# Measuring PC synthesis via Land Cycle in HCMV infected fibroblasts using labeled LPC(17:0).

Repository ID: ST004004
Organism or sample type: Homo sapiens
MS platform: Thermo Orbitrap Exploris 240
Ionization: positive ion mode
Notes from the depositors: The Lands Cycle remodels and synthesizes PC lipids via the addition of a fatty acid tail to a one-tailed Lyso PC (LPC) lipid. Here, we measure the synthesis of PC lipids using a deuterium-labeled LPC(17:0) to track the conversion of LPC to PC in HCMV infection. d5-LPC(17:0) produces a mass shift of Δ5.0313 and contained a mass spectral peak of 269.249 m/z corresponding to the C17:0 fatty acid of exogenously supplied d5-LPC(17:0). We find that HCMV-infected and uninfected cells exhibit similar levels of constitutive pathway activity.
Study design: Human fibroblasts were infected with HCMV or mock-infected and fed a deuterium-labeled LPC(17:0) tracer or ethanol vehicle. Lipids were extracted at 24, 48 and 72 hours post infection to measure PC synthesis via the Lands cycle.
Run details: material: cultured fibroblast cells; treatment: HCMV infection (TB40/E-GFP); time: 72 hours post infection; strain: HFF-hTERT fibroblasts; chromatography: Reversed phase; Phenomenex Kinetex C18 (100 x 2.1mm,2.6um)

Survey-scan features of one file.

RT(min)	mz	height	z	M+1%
9.43	783.534	4.8e5	1	52
9.43	656.583	4.7e5	1	45
9.43	784.719	4.6e5	1	57
9.43	724.680	4.3e5	1	56
9.43	777.516	3.3e5	1	57
9.43	769.708	3.2e5	-	-
9.43	812.752	2.8e5	1	33
9.43	830.698	2.5e5	1	64
9.43	1340.116	2.4e5	1	111
9.43	1316.138	2.3e5	1	113
9.43	700.628	2.2e5	-	-
9.43	1032.880	2.0e5	1	79
9.43	1289.106	1.8e5	-	-
9.43	285.279	1.7e5	-	-
9.43	578.587	1.6e5	-	-
9.43	767.560	1.5e5	-	-
9.43	1187.997	1.5e5	-	-
9.43	671.622	1.3e5	-	-
9.43	885.713	1.3e5	-	-
9.43	773.504	1.2e5	-	-
9.43	626.233	1.2e5	-	-
9.43	1045.823	9.2e4	-	-
9.44	804.684	1.9e5	-	-
9.44	713.548	1.7e5	-	-
9.44	440.358	1.6e5	-	-
9.44	692.569	1.4e5	-	-
9.44	221.117	1.4e5	-	-
9.44	568.565	9.9e4	-	-
9.44	688.199	9.7e4	-	-
9.45	738.544	1.7e5	-	-
9.45	851.520	1.4e5	-	-
9.45	613.181	1.1e5	-	-
9.45	762.219	1.1e5	-	-
9.45	355.070	9.7e4	-	-
9.46	477.466	3.5e5	1	26
9.46	668.619	2.0e5	-	-
9.46	765.578	1.4e5	-	-
9.46	814.712	1.1e5	-	-
9.46	832.704	1.0e5	-	-
9.48	846.292	6.6e5	1	80
9.48	634.649	4.4e5	1	41
9.48	873.714	1.5e5	-	-
9.48	1299.213	1.5e5	-	-
9.50	586.592	5.6e5	1	52
9.50	674.643	5.3e5	1	37
9.50	753.780	3.9e5	1	67
9.50	684.687	1.5e5	1	55
9.50	600.592	1.5e5	-	-
9.50	591.571	1.5e5	-	-
9.50	779.776	1.3e5	-	-
9.50	696.687	1.2e5	1	53
9.50	507.514	1.1e5	-	-
9.51	719.739	2.1e5	1	54
9.51	872.710	2.0e5	-	-
9.51	631.563	1.9e5	1	44
9.51	710.702	1.6e5	1	47
9.51	673.574	1.5e5	-	-
9.51	752.713	1.1e5	-	-
9.51	856.716	1.1e5	-	-
9.53	628.587	3.2e5	1	44
9.54	899.730	9.8e4	-	-
9.56	664.661	8.9e5	1	48
9.56	646.650	6.9e5	1	53
9.56	686.642	5.0e5	1	45
9.56	678.676	4.7e5	1	48
9.56	765.781	3.4e5	1	59
9.57	981.279	3.9e5	1	83
9.57	980.278	3.8e5	-	-
9.57	898.726	1.6e5	-	-
9.57	694.635	9.5e4	1	55
9.60	449.472	9.5e4	1	33
9.62	619.564	2.1e5	1	41
9.62	610.577	2.1e5	1	37
9.62	597.582	1.8e5	1	46
9.62	579.571	1.8e5	1	41
9.63	707.739	6.6e5	1	48
9.63	703.585	3.9e5	1	51
9.63	768.708	3.0e5	1	42
9.63	628.601	1.9e5	1	35
9.63	693.724	1.3e5	-	-
9.63	509.456	1.3e5	1	31
9.63	254.284	1.1e5	-	-
9.63	694.727	1.0e5	-	-
9.65	661.574	9.3e4	1	52
9.66	740.713	1.6e5	1	49
9.66	621.582	1.4e5	1	36
9.71	666.676	6.5e5	1	46
9.71	688.658	1.6e5	1	59
9.71	767.797	1.3e5	1	57
9.77	560.577	1.4e5	1	37
9.77	771.782	9.7e4	1	64
9.78	660.665	2.0e5	1	51
9.78	700.658	1.3e5	1	63
9.78	779.797	1.1e5	1	47
9.79	678.676	3.1e5	1	49
9.82	921.312	2.0e5	1	87
9.82	920.311	2.0e5	-	-
9.84	712.718	9.3e4	1	45
9.85	611.598	1.3e5	-	-
9.86	633.580	1.6e5	1	46
9.86	593.586	1.1e5	1	43
9.87	703.585	8.9e5	1	42
9.87	588.608	4.6e5	1	42
9.87	509.456	1.8e5	1	38
9.87	721.755	1.7e5	1	48
9.88	584.561	7.7e5	1	43
9.88	754.728	7.2e5	1	55
9.88	768.707	4.7e5	1	63
9.88	740.676	3.5e5	1	44
9.88	1054.297	3.3e5	1	98
9.88	668.655	3.2e5	1	61
9.88	537.488	1.5e5	1	33
9.88	740.712	9.7e4	1	60
9.90	635.597	8.6e5	1	50
9.90	675.590	7.6e5	1	40
9.90	670.635	6.2e5	1	45
9.90	589.517	3.4e5	1	42
9.90	311.294	1.5e5	-	-
9.90	283.263	1.1e5	-	-
9.92	724.718	1.4e5	1	48
9.94	680.692	1.6e5	1	45
9.95	923.949	1.0e6	1	67
9.95	552.608	4.9e5	1	37
9.95	684.614	2.1e5	-	-
9.95	489.443	1.4e5	1	45
9.96	660.615	1.0e5	-	-
9.98	505.498	3.4e5	1	35
9.99	574.592	2.3e5	1	35
10.00	616.603	9.8e4	1	44
10.00	535.545	9.3e4	1	42
10.01	656.616	1.2e5	1	37
10.05	494.530	1.3e5	1	34
10.06	724.528	1.7e5	1	50
10.06	1002.750	1.1e5	1	47
10.07	1405.994	1.0e5	-	-
10.08	477.503	1.9e5	1	39
10.11	1404.991	1.2e5	-	-
10.12	687.676	1.0e5	1	33
10.13	638.608	3.2e5	1	46
10.15	766.708	1.3e5	1	57
10.15	688.528	1.1e5	1	35
10.16	995.331	1.2e5	1	75
10.16	994.331	1.1e5	-	-
10.17	810.755	5.3e5	1	53
10.17	731.616	2.1e5	1	50
10.17	383.331	1.6e5	1	31
10.18	768.708	1.2e5	-	-
10.18	796.739	1.2e5	1	59
10.18	632.538	9.3e4	1	65
10.18	604.603	9.2e4	-	-
10.19	1128.315	2.8e5	1	109
10.19	522.524	9.6e4	1	35
10.21	799.813	1.7e5	1	63
10.21	762.546	1.3e5	1	55
10.23	630.619	4.1e5	1	39
10.23	1419.006	2.6e5	1	95
10.24	738.544	2.3e5	1	47
10.25	1016.765	1.3e5	1	71
10.28	1421.013	1.2e5	-	-
10.29	1423.963	1.4e5	1	85
10.34	810.755	9.5e5	1	61
10.34	980.765	1.4e5	1	56
10.34	1004.765	9.2e4	1	73
10.35	782.760	2.6e5	1	59
10.35	703.621	2.6e5	1	45
10.35	698.666	2.5e5	1	42
10.35	663.629	2.4e5	1	52
10.35	768.708	1.5e5	1	48
10.36	731.616	3.6e5	1	40
10.36	702.543	2.6e5	1	45
10.37	796.739	2.1e5	1	60
10.37	812.761	1.6e5	-	-
10.37	752.749	9.4e4	1	58
10.37	708.723	9.2e4	1	46
10.38	612.593	4.9e5	1	45
10.38	696.687	2.0e5	1	55
10.38	617.548	1.6e5	1	39
10.38	311.294	1.2e5	-	-
10.39	1445.021	1.5e5	1	97
10.39	713.648	1.1e5	-	-
10.44	1459.960	9.8e4	1	85
10.45	1433.022	4.1e5	1	105
10.46	580.639	6.3e5	1	43
10.46	980.012	4.1e5	1	78
10.46	1437.978	2.1e5	1	102
10.46	752.559	1.0e5	1	43
10.46	724.528	9.1e4	-	-
10.47	517.474	1.4e5	1	30
10.47	566.623	1.1e5	1	48
10.49	1202.334	2.5e5	1	89
10.50	533.529	1.1e5	1	46
10.51	740.559	1.1e5	1	46
10.54	812.655	2.7e5	1	69
10.54	896.748	1.7e5	1	69
10.54	716.559	1.3e5	1	69
10.58	1459.036	1.0e5	1	110
10.59	505.534	1.4e5	1	39
10.61	1451.993	2.3e5	1	90
10.61	666.640	1.7e5	1	48
10.61	1431.014	9.9e4	1	52
